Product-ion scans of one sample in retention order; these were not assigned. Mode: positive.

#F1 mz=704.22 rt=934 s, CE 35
strong (>30%): 364.96 287.14 219.01
medium (5-30%): 346.78 520.96 521.65 668.33 456.83 538.42 450.74 513.93 329.02 512.07 666.41 392.47 250.81 649.48 475.26

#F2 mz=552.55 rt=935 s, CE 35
strong (>30%): 359.93 373.04 534.42 381.21 535.38 324.89 455.94
medium (5-30%): 345.17 450.24 408.02 404.99 209.00 447.13 358.89 371.12 354.98 277.06 507.41

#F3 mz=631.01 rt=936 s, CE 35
strong (>30%): 439.07
weak (<5%): 421.04 423.11

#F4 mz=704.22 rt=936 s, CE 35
strong (>30%): 364.99 521.10 347.00
medium (5-30%): 450.63 286.93 219.06 364.20 328.99 428.98 268.86 686.31 303.03 552.09 285.39 415.21 371.10 375.03 233.02

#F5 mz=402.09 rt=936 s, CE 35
strong (>30%): 340.54 384.23 205.05
medium (5-30%): 209.79 365.57 153.18 385.04 197.25 210.95 298.88 331.35 139.12
weak (<5%): 386.79 225.38

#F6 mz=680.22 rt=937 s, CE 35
strong (>30%): 364.80
medium (5-30%): 662.19 323.25 472.74 471.08 644.99 306.92 427.04 509.66 299.05 556.43 255.04 662.90 643.19 322.43 340.64 272.56 487.92

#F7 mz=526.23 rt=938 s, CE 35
strong (>30%): 428.03 365.05 364.04 439.02 508.24
medium (5-30%): 348.87 193.81 292.36 334.04 394.74 391.25 447.07 360.49 495.37 296.02 444.84 346.83 354.74

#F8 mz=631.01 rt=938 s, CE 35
strong (>30%): 439.03
medium (5-30%): 421.15
weak (<5%): 468.99 423.11 587.55 395.17 271.20 348.92

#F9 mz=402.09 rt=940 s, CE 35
strong (>30%): 340.60 384.21 383.40 205.13
medium (5-30%): 385.03 222.81 239.42 219.29 366.70 289.14 341.57 356.40 179.27 240.13 281.13 166.05 225.25 134.33

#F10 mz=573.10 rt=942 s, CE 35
strong (>30%): 555.16 381.11 438.84 411.16
medium (5-30%): 511.21 537.26 321.11 474.85 397.27 363.26 393.18 357.23 467.13 259.22 313.02
weak (<5%): 200.60 493.49 308.05

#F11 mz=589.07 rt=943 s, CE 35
strong (>30%): 427.02 409.07
medium (5-30%): 396.96 307.02 366.97 276.97 391.05 336.86 570.90
weak (<5%): 318.94 373.07 288.88

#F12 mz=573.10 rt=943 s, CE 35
strong (>30%): 381.08 555.11 439.10 411.07
medium (5-30%): 536.82 392.96 276.97 321.18 379.12 529.64 261.07 331.43 469.27 477.24 365.16 425.28 309.22 408.94

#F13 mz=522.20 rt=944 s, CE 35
strong (>30%): 324.81 342.83 503.85
medium (5-30%): 424.06 486.85 289.11 505.62 351.17 431.45 360.47 499.66 406.08 180.60 341.38
weak (<5%): 287.29 439.39 258.71 256.23

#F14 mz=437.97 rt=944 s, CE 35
strong (>30%): 394.05
medium (5-30%): 420.05
weak (<5%): 391.98

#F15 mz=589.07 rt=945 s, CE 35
strong (>30%): 427.03 408.98
medium (5-30%): 397.04 367.01 306.90 391.21 277.04 336.76 570.86 318.99
weak (<5%): 390.60 303.05

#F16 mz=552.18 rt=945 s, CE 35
strong (>30%): 360.02 177.21 327.67 533.59 508.21 313.30 281.67 534.77 474.28 523.31 390.19 507.38 453.92 491.65 310.08 446.06 406.89 536.63

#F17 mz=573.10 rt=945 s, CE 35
strong (>30%): 555.13 381.03
medium (5-30%): 438.88 321.07 411.10 537.16 467.58
weak (<5%): 277.07 452.97 351.07 469.07 429.00 261.07 543.32 397.38 529.52 385.34 360.92

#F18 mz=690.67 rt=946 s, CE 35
strong (>30%): 594.19 671.36 497.90
medium (5-30%): 499.25

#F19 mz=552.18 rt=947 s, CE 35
strong (>30%): 389.90 362.10 506.95 361.07 360.06 515.57
medium (5-30%): 265.72 532.82 351.22 354.87 533.74 409.91 534.42 448.81 449.89

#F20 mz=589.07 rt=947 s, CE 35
strong (>30%): 427.07 408.95
medium (5-30%): 307.00 397.02 367.03 277.00 390.98 570.99 318.95 337.05
weak (<5%): 289.03

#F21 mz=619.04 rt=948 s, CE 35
strong (>30%): 427.00
medium (5-30%): 439.14 489.25 521.08
weak (<5%): 337.30 522.58 471.32 596.68 601.03 411.14 403.18 409.23 234.93 420.93

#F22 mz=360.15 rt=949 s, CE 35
strong (>30%): 325.97 343.25 343.89 324.93 342.45
medium (5-30%): 271.07 289.88 276.88 181.04 199.05 307.30 299.00 272.63 277.67 289.09 163.76 255.02 128.01

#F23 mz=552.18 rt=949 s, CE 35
strong (>30%): 481.08 535.19 533.33 489.19
medium (5-30%): 455.75 361.28 283.19 373.62 453.45 289.10 317.18 198.14 297.04 225.22

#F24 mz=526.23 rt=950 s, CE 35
strong (>30%): 428.04 354.34 507.81 347.28 365.09 409.23
medium (5-30%): 427.14 299.53 465.46 301.87 350.41 351.31 490.94 482.28 245.48 318.12

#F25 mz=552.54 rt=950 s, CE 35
strong (>30%): 534.71 359.97 454.33 361.08 456.16 370.27 455.00
medium (5-30%): 419.96 376.12 313.10 407.17 293.00 370.99 408.00 364.13 509.38 535.33 415.09

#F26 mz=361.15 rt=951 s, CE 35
strong (>30%): 343.02 325.80 324.79 343.88
medium (5-30%): 317.11 199.14 270.97 180.95 255.01 289.85 231.24 245.19 298.82
weak (<5%): 307.93 277.15 340.66 307.17 331.21

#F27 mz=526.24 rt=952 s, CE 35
strong (>30%): 347.24 428.09 365.29
medium (5-30%): 391.95 463.78 509.30 309.61 378.09 402.03 396.05 508.50

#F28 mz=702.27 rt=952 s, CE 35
strong (>30%): 536.16
medium (5-30%): 493.97 521.96 535.26 459.07 657.79 642.27

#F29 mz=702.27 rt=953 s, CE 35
strong (>30%): 679.07 535.12 655.93 611.93

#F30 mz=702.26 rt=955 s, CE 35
strong (>30%): 535.97 339.16 511.07 423.01
medium (5-30%): 337.06 534.94 684.15

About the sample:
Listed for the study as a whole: Petroselinum crispum, blank sample
Acquired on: LTQ-FT (Thermo Fisher Scientific)
Sample: tissue: shoot; treatment: greenhouse grown, 15N labeled; organism: Petroselinum crispum; cultivar: Paramount
Dataset: LC-MS analysis of parsley
Repository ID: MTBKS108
